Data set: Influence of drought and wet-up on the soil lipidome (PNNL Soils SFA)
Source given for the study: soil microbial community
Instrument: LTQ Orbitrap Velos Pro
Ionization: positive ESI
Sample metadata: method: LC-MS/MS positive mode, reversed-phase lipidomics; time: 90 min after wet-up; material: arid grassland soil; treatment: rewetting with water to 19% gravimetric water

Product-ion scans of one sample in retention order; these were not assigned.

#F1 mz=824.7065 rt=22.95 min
184.069 ... 4
442.442 ... 1
535.687 ... 1
537.487 ... 1
570.513 ... 2
579.641 ... 1
628.704 ... 1
644.661 ... 2
662.656 ... 3
670.842 ... 1
750.776 ... 3
764.707 ... 3
765.593 ... 4
766.739 ... 3
770.833 ... 1
778.922 ... 2
780.087 ... 2
788.819 ... 12
789.802 ... 2
792.879 ... 3
797.799 ... 2
806.766 ... 100
807.668 ... 7

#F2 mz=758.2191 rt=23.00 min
147.065 ... 27
149.045 ... 35
167.055 ... 2
184.073 ... 1
207.032 ... 13
209.011 ... 2
221.084 ... 42
223.063 ... 3
225.043 ... 14
239.095 ... 7
266.999 ... 8
281.051 ... 100
285.009 ... 6
295.103 ... 3
299.061 ... 37
324.986 ... 2
326.965 ... 13
341.017 ... 71
344.976 ... 8
355.070 ... 38
359.028 ... 28
400.984 ... 4
415.036 ... 45
429.088 ... 14
460.951 ... 2
475.003 ... 5
503.108 ... 3

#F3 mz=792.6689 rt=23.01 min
184.172 ... 1
236.119 ... 3
482.454 ... 26
500.465 ... 54
501.403 ... 2
510.466 ... 22
511.443 ... 1
514.495 ... 2
528.498 ... 100
529.497 ... 4
774.793 ... 6

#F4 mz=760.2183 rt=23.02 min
147.065 ... 41
149.045 ... 51
151.041 ... 8
184.073 ... 13
207.032 ... 16
221.084 ... 50
222.084 ... 15
223.080 ... 14
225.042 ... 20
239.095 ... 9
266.998 ... 7
281.050 ... 100
282.051 ... 35
283.048 ... 51
285.008 ... 6
299.061 ... 34
300.062 ... 13
301.058 ... 21
326.965 ... 10
328.963 ... 7
341.017 ... 58
342.017 ... 32
343.015 ... 44
344.974 ... 6
355.069 ... 30
356.069 ... 16
357.067 ... 25
359.027 ... 24
360.027 ... 11
361.025 ... 18
415.036 ... 29
416.036 ... 21
417.034 ... 42
429.086 ... 9
431.086 ... 11
477.000 ... 6

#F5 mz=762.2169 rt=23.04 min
147.065 ... 16
149.044 ... 19
149.062 ... 6
150.044 ... 4
151.041 ... 7
184.073 ... 100
207.032 ... 5
221.084 ... 16
222.084 ... 7
223.080 ... 11
225.043 ... 5
227.040 ... 5
281.050 ... 25
282.051 ... 19
283.047 ... 37
284.048 ... 8
285.045 ... 5
299.061 ... 8
300.062 ... 7
301.058 ... 13
328.962 ... 4
341.016 ... 11
342.017 ... 12
343.015 ... 25
344.014 ... 9
345.013 ... 8
355.068 ... 5
356.069 ... 5
357.067 ... 13
358.067 ... 4
359.060 ... 5
361.025 ... 7
416.035 ... 5
417.034 ... 16
418.034 ... 9
419.031 ... 9

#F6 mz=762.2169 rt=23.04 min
183.985 ... 54
280.984 ... 56
282.000 ... 45
282.962 ... 76
283.985 ... 25
285.066 ... 19
299.134 ... 8
300.043 ... 12
300.947 ... 6
302.044 ... 5
341.050 ... 6
342.009 ... 7
342.958 ... 17
344.109 ... 13
345.104 ... 7
356.023 ... 6
357.049 ... 19
358.055 ... 9
359.057 ... 10
417.088 ... 11
417.974 ... 4
419.086 ... 5
429.073 ... 13
430.112 ... 17
431.075 ... 46
432.078 ... 30
433.182 ... 36
503.042 ... 11
504.152 ... 23
505.065 ... 82
506.090 ... 63
507.101 ... 100
607.719 ... 13
743.615 ... 22
744.626 ... 21
745.244 ... 9

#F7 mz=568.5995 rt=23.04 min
97.101 ... 2
111.116 ... 1
256.263 ... 1
267.268 ... 15
268.271 ... 18
269.274 ... 4
272.295 ... 1
282.315 ... 1
284.294 ... 1
294.315 ... 1
296.330 ... 2
298.310 ... 1
300.325 ... 43
301.329 ... 1
312.325 ... 3
326.340 ... 1
328.356 ... 1
532.538 ... 1
550.552 ... 9
550.629 ... 1
568.601 ... 100

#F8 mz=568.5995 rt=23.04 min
267.233 ... 36
268.237 ... 39
269.327 ... 5
272.247 ... 2
282.301 ... 2
296.320 ... 2
298.319 ... 1
300.288 ... 100
301.269 ... 11
302.252 ... 1
312.274 ... 2
532.631 ... 2
549.656 ... 2
550.594 ... 79
551.581 ... 2

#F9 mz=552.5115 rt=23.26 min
123.151 ... 13
135.149 ... 13
149.153 ... 21
161.107 ... 10
163.135 ... 17
175.063 ... 13
177.094 ... 12
189.153 ... 11
191.110 ... 11
203.142 ... 14
217.153 ... 15
225.115 ... 9
229.138 ... 12
231.115 ... 18
239.230 ... 10
257.151 ... 13
271.285 ... 14
273.168 ... 11
282.190 ... 10
284.273 ... 15
285.190 ... 20
296.278 ... 16
297.241 ... 10
298.247 ... 10
299.233 ... 13
341.353 ... 10
367.343 ... 12
385.389 ... 11
409.310 ... 11
453.511 ... 13
493.562 ... 13
496.356 ... 23
517.462 ... 30
533.520 ... 17
534.547 ... 100
535.514 ... 91

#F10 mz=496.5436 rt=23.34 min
240.196 ... 14
268.240 ... 31
296.296 ... 19
478.579 ... 100
479.560 ... 38

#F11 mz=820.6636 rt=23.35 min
259.159 ... 4
276.210 ... 5
294.218 ... 1
382.327 ... 2
420.443 ... 2
422.383 ... 2
424.397 ... 2
478.448 ... 6
628.628 ... 3
640.620 ... 100
641.595 ... 1
642.664 ... 16
658.633 ... 33
784.819 ... 1
802.741 ... 10

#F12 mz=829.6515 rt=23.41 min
184.073 ... 100
185.077 ... 12
411.361 ... 11
429.372 ... 12
517.259 ... 8
534.262 ... 8
535.269 ... 21
550.257 ... 4
551.264 ... 15
801.569 ... 4
802.566 ... 2
811.552 ... 3

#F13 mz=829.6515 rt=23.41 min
184.039 ... 7
383.358 ... 1
393.407 ... 1
401.340 ... 1
411.406 ... 90
429.384 ... 100
517.318 ... 3
518.446 ... 2
529.476 ... 1
534.342 ... 5
535.300 ... 16
536.373 ... 2
547.553 ... 4
550.410 ... 2
551.349 ... 13
552.445 ... 1
565.509 ... 3
587.552 ... 1
649.729 ... 2
667.812 ... 4
783.759 ... 2
793.764 ... 3
797.877 ... 1
801.785 ... 3
802.803 ... 1
811.701 ... 33
812.621 ... 7

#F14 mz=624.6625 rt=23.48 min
250.253 ... 1
264.268 ... 2
265.252 ... 1
268.263 ... 1
272.258 ... 1
282.278 ... 4
286.273 ... 1
300.289 ... 3
334.347 ... 1
342.337 ... 1
352.358 ... 1
588.571 ... 2
606.582 ... 16
624.660 ... 100

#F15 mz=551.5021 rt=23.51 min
123.020 ... 5
137.045 ... 4
139.100 ... 1
151.065 ... 3
165.139 ... 1
179.099 ... 1
211.198 ... 1
221.193 ... 5
239.151 ... 38
240.164 ... 1
253.170 ... 1
257.257 ... 1
267.215 ... 1
270.312 ... 1
282.265 ... 1
284.226 ... 1
293.266 ... 2
295.213 ... 1
296.323 ... 1
297.258 ... 1
299.318 ... 1
311.337 ... 3
312.320 ... 1
313.357 ... 1
482.399 ... 1
483.283 ... 4
495.282 ... 10
496.266 ... 1
505.500 ... 1
515.565 ... 1
519.539 ... 1
522.651 ... 1
532.567 ... 5
533.513 ... 12
534.562 ... 2
551.510 ... 100

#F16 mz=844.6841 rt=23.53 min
124.159 ... 2
149.076 ... 2
184.073 ... 100
185.077 ... 18
186.077 ... 6
218.896 ... 2
219.246 ... 2
236.219 ... 2
262.255 ... 3
280.262 ... 3
495.277 ... 2
509.917 ... 2
521.257 ... 2
522.257 ... 3
523.269 ... 30
537.248 ... 4
539.263 ... 22
549.249 ... 18
566.250 ... 16
567.259 ... 73
651.157 ... 2
664.620 ... 6
698.122 ... 2
698.173 ... 2
710.542 ... 2
760.534 ... 2
827.542 ... 6
844.675 ... 5

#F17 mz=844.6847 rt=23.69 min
98.969 ... 5
184.073 ... 100
217.898 ... 7
262.253 ... 9
284.912 ... 6
305.174 ... 6
305.835 ... 8
411.299 ... 7
429.698 ... 7
450.024 ... 6
516.210 ... 6
523.263 ... 9
567.259 ... 29
664.625 ... 10
665.835 ... 7
682.605 ... 12
731.586 ... 7
743.154 ... 8
803.679 ... 7
826.676 ... 8
826.795 ... 7

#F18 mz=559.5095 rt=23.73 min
121.031 ... 20
139.042 ... 7
331.266 ... 100
349.277 ... 10
559.505 ... 37

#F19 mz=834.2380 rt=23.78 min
147.065 ... 27
149.045 ... 33
151.041 ... 7
207.032 ... 16
221.084 ... 70
222.084 ... 15
223.080 ... 15
225.042 ... 12
239.094 ... 14
266.999 ... 21
268.000 ... 8
268.995 ... 6
281.050 ... 64
282.050 ... 22
283.047 ... 26
285.009 ... 15
299.061 ... 26
300.062 ... 9
301.059 ... 8
326.965 ... 8
341.017 ... 29
342.017 ... 13
343.015 ... 18
355.069 ... 100
356.070 ... 48
357.067 ... 69
359.027 ... 11
361.025 ... 6
400.982 ... 7
401.983 ... 5
402.982 ... 10
415.035 ... 19
416.036 ... 10
417.034 ... 21
429.088 ... 5
431.087 ... 5

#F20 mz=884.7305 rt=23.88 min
231.156 ... 3
241.188 ... 5
243.095 ... 2
259.119 ... 33
315.193 ... 2
331.238 ... 2
333.254 ... 12
387.229 ... 1
403.346 ... 2
427.332 ... 2
441.400 ... 2
499.575 ... 3
517.450 ... 6
527.488 ... 2
589.694 ... 2
591.437 ... 100
593.461 ... 4
600.638 ... 2
606.341 ... 3
607.299 ... 33
609.529 ... 3
628.583 ... 2
717.565 ... 3
722.793 ... 2
743.586 ... 2
755.615 ... 3
794.701 ... 2
826.795 ... 2
830.672 ... 2
848.689 ... 7
849.793 ... 17
852.644 ... 3
856.628 ... 2
866.677 ... 59
867.660 ... 91
868.628 ... 2

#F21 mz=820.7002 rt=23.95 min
184.004 ... 1
236.104 ... 2
482.454 ... 2
500.489 ... 3
510.493 ... 31
511.433 ... 1
528.490 ... 100
529.547 ... 3
538.483 ... 2
556.543 ... 8
640.665 ... 1
784.761 ... 2
802.795 ... 27
803.676 ... 2

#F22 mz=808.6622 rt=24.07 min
262.241 ... 6
384.352 ... 2
528.501 ... 1
616.728 ... 5
628.672 ... 100
629.383 ... 2
630.668 ... 14
646.076 ... 1
646.718 ... 29
772.837 ... 1
790.816 ... 18

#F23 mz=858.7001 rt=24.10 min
184.022 ... 2
382.387 ... 2
559.456 ... 3
561.484 ... 3
563.537 ... 2
571.568 ... 3
572.987 ... 1
575.596 ... 1
579.377 ... 1
580.360 ... 7
581.409 ... 2
587.580 ... 2
588.629 ... 1
589.445 ... 2
591.540 ... 3
593.599 ... 2
633.608 ... 1
678.822 ... 2
696.631 ... 100
697.491 ... 1
741.671 ... 1
798.755 ... 1
800.758 ... 3
804.873 ... 1
812.712 ... 2
814.776 ... 1
822.822 ... 7
823.694 ... 4
826.870 ... 4
830.728 ... 3
840.155 ... 6
840.786 ... 58
841.694 ... 10

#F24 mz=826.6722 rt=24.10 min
183.962 ... 22
412.477 ... 2
516.659 ... 2
517.353 ... 2
530.463 ... 2
532.432 ... 4
534.452 ... 2
537.478 ... 2
543.502 ... 1
544.648 ... 1
547.403 ... 2
548.243 ... 3
549.442 ... 3
571.511 ... 3
572.526 ... 5
646.541 ... 2
664.697 ... 9
670.566 ... 2
682.759 ... 2
685.766 ... 2
766.721 ... 2
767.687 ... 2
768.629 ... 2
780.656 ... 3
781.628 ... 2
782.730 ... 2
784.672 ... 2
790.646 ... 7
791.776 ... 3
794.780 ... 3
798.262 ... 2
798.930 ... 2
799.695 ... 2
807.648 ... 2
808.757 ... 100
809.745 ... 10

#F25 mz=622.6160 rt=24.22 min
95.085 ... 6
97.101 ... 4
109.101 ... 5
111.116 ... 2
121.101 ... 2
123.117 ... 3
135.117 ... 2
252.268 ... 7
253.271 ... 2
264.268 ... 59
265.254 ... 29
266.256 ... 10
267.268 ... 5
270.278 ... 2
282.279 ... 64
283.282 ... 23
296.331 ... 6
300.289 ... 100
301.293 ... 33
310.310 ... 3
323.330 ... 12
324.334 ... 3
340.357 ... 28
341.360 ... 12
352.392 ... 3
364.357 ... 2
366.373 ... 6
367.375 ... 2
586.591 ... 2
587.596 ... 3
604.594 ... 13
604.667 ... 3
605.603 ... 26

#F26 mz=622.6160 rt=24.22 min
264.334 ... 27
265.315 ... 12
267.301 ... 2
282.347 ... 41
283.316 ... 2
300.350 ... 60
301.324 ... 3
323.398 ... 9
352.415 ... 2
574.746 ... 2
586.731 ... 7
603.859 ... 2
604.759 ... 100
605.765 ... 9

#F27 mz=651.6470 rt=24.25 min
264.297 ... 6
265.256 ... 4
282.303 ... 9
300.373 ... 9
366.447 ... 6
368.418 ... 5
593.653 ... 46
605.695 ... 4
606.861 ... 4
615.633 ... 8
616.679 ... 8
623.693 ... 5
632.893 ... 19
633.698 ... 100
634.751 ... 78

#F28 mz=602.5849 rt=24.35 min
245.186 ... 2
262.221 ... 56
263.202 ... 1
264.304 ... 1
280.198 ... 5
340.374 ... 5
436.495 ... 1
572.636 ... 13
584.571 ... 100
585.243 ... 4

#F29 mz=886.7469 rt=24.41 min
536.240 ... 1
549.248 ... 9
591.258 ... 2
608.261 ... 11
609.269 ... 100

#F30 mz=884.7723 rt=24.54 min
267.161 ... 2
299.242 ... 5
317.174 ... 4
322.251 ... 2
326.219 ... 1
340.203 ... 23
352.223 ... 5
370.201 ... 29
386.147 ... 2
410.302 ... 1
412.172 ... 1
565.475 ... 3
586.598 ... 2
587.449 ... 3
589.589 ... 4
591.463 ... 5
594.524 ... 1
596.471 ... 1
597.568 ... 2
607.348 ... 1
614.558 ... 5
617.530 ... 2
632.599 ... 2
638.520 ... 3
656.540 ... 1
848.762 ... 13
849.778 ... 2
866.716 ... 100
867.676 ... 10

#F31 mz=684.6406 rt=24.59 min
95.085 ... 3
97.101 ... 2
109.101 ... 3
121.101 ... 3
123.117 ... 2
135.117 ... 2
245.226 ... 3
246.228 ... 3
252.269 ... 3
262.252 ... 15
263.255 ... 17
264.269 ... 11
265.253 ... 5
278.284 ... 6
279.268 ... 3
280.263 ... 17
281.266 ... 19
282.279 ... 29
292.299 ... 2
296.294 ... 16
298.273 ... 10
299.276 ... 12
300.290 ... 15
310.310 ... 6
314.305 ... 8
316.284 ... 3
318.300 ... 3
328.321 ... 2
366.371 ... 2
384.384 ... 5
385.387 ... 3
386.389 ... 2
630.614 ... 6
648.624 ... 42
665.623 ... 4
666.634 ... 100

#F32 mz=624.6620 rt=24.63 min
267.298 ... 13
268.302 ... 14
269.249 ... 3
300.347 ... 27
301.355 ... 2
323.383 ... 22
324.382 ... 30
325.400 ... 7
328.374 ... 2
352.428 ... 2
356.430 ... 29
368.425 ... 2
588.719 ... 7
606.705 ... 100
607.772 ... 3

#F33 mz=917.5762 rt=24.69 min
465.228 ... 2
477.263 ... 3
479.246 ... 1
480.250 ... 6
503.244 ... 26
520.246 ... 7
521.254 ... 17
535.271 ... 2
547.233 ... 10
551.266 ... 3
552.272 ... 34
565.244 ... 53
575.227 ... 1
579.259 ... 100
580.267 ... 16
589.250 ... 1
595.290 ... 1
606.246 ... 26
607.254 ... 62
639.280 ... 79
799.551 ... 18
843.540 ... 6
857.556 ... 4
858.565 ... 6
885.550 ... 34
899.849 ... 1
917.575 ... 10

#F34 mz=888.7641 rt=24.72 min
260.240 ... 1
338.271 ... 1
505.380 ... 1
517.515 ... 2
535.625 ... 1
549.251 ... 2
555.483 ... 2
571.530 ... 1
573.557 ... 1
575.614 ... 1
589.429 ... 2
591.464 ... 10
592.355 ... 4
593.474 ... 1
594.568 ... 2
595.466 ... 8
596.646 ... 2
597.575 ... 1
599.474 ... 1
607.508 ... 1
608.377 ... 2
609.323 ... 40
610.281 ... 77
611.395 ... 10
825.689 ... 1
830.844 ... 1
842.792 ... 1
844.741 ... 1
846.662 ... 1
852.706 ... 6
853.740 ... 18
857.011 ... 2
860.726 ... 2
870.753 ... 65
871.718 ... 100
872.922 ... 2

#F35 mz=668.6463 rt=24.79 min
252.269 ... 1
253.271 ... 1
254.276 ... 1
264.268 ... 5
265.270 ... 7
266.258 ... 3
267.258 ... 1
282.278 ... 9
283.282 ... 12
284.285 ... 4
300.289 ... 5
301.292 ... 8
302.295 ... 3
384.383 ... 1
385.386 ... 2
386.389 ... 1
427.397 ... 1
620.621 ... 1
632.623 ... 3
650.634 ... 14
668.643 ... 100

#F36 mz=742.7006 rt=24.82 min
328.376 ... 2
340.370 ... 2
395.293 ... 2
397.448 ... 2
419.417 ... 2
427.432 ... 2
429.516 ... 2
441.465 ... 6
442.511 ... 3
475.381 ... 4
476.377 ... 6
484.389 ... 2
486.499 ... 4
500.669 ... 2
622.656 ... 2
650.838 ... 3
666.685 ... 3
678.796 ... 2
679.891 ... 2
680.779 ... 2
681.720 ... 2
683.755 ... 4
684.910 ... 11
685.900 ... 2
686.604 ... 3
696.500 ... 4
697.639 ... 2
705.815 ... 4
706.782 ... 9
707.829 ... 4
710.650 ... 3
714.651 ... 2
723.703 ... 48
724.722 ... 100
725.799 ... 23
727.114 ... 2

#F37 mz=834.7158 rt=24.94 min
449.468 ... 1
465.400 ... 1
545.471 ... 4
547.522 ... 8
549.471 ... 2
563.495 ... 17
565.522 ... 1
567.547 ... 2
569.506 ... 7
575.529 ... 1
798.838 ... 6
799.730 ... 8
802.867 ... 1
806.791 ... 1
816.808 ... 100
817.703 ... 22

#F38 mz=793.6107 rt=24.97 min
196.979 ... 12
233.078 ... 3
355.149 ... 15
366.384 ... 3
397.156 ... 3
407.394 ... 3
475.373 ... 4
489.455 ... 3
521.357 ... 3
527.478 ... 5
541.583 ... 3
575.490 ... 3
587.455 ... 5
597.648 ... 3
601.464 ... 5
609.536 ... 7
615.546 ... 3
629.534 ... 4
643.547 ... 4
655.580 ... 4
657.407 ... 3
669.643 ... 4
681.430 ... 3
683.642 ... 4
697.532 ... 4
711.658 ... 5
723.636 ... 3
729.681 ... 7
737.739 ... 4
743.641 ... 12
747.676 ... 3
757.670 ... 6
761.597 ... 25
762.601 ... 6
765.745 ... 3
775.700 ... 100

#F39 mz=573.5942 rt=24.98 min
93.069 ... 10
95.085 ... 61
97.101 ... 41
107.085 ... 17
109.101 ... 55
111.116 ... 31
121.101 ... 23
123.116 ... 45
125.132 ... 14
135.117 ... 30
137.132 ... 22
147.116 ... 3
149.132 ... 31
151.148 ... 14
153.055 ... 9
163.148 ... 20
165.164 ... 8
177.163 ... 9
179.179 ... 5
191.179 ... 5
193.195 ... 3
205.195 ... 3
207.210 ... 3
219.211 ... 3
237.221 ... 3
261.221 ... 3
263.235 ... 3
263.273 ... 4
289.287 ... 5
303.305 ... 6
331.336 ... 5
345.353 ... 6
359.366 ... 13
373.381 ... 4
555.587 ... 28
573.599 ... 100

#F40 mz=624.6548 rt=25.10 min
95.085 ... 1
97.101 ... 2
109.101 ... 1
111.116 ... 1
256.263 ... 1
266.284 ... 3
284.294 ... 7
294.314 ... 1
296.331 ... 1
298.310 ... 1
300.325 ... 23
301.329 ... 1
302.305 ... 1
312.325 ... 2
322.346 ... 1
328.357 ... 1
338.378 ... 1
340.357 ... 4
352.393 ... 1
356.388 ... 21
357.390 ... 1
368.388 ... 1
588.604 ... 2
606.616 ... 27
624.664 ... 100
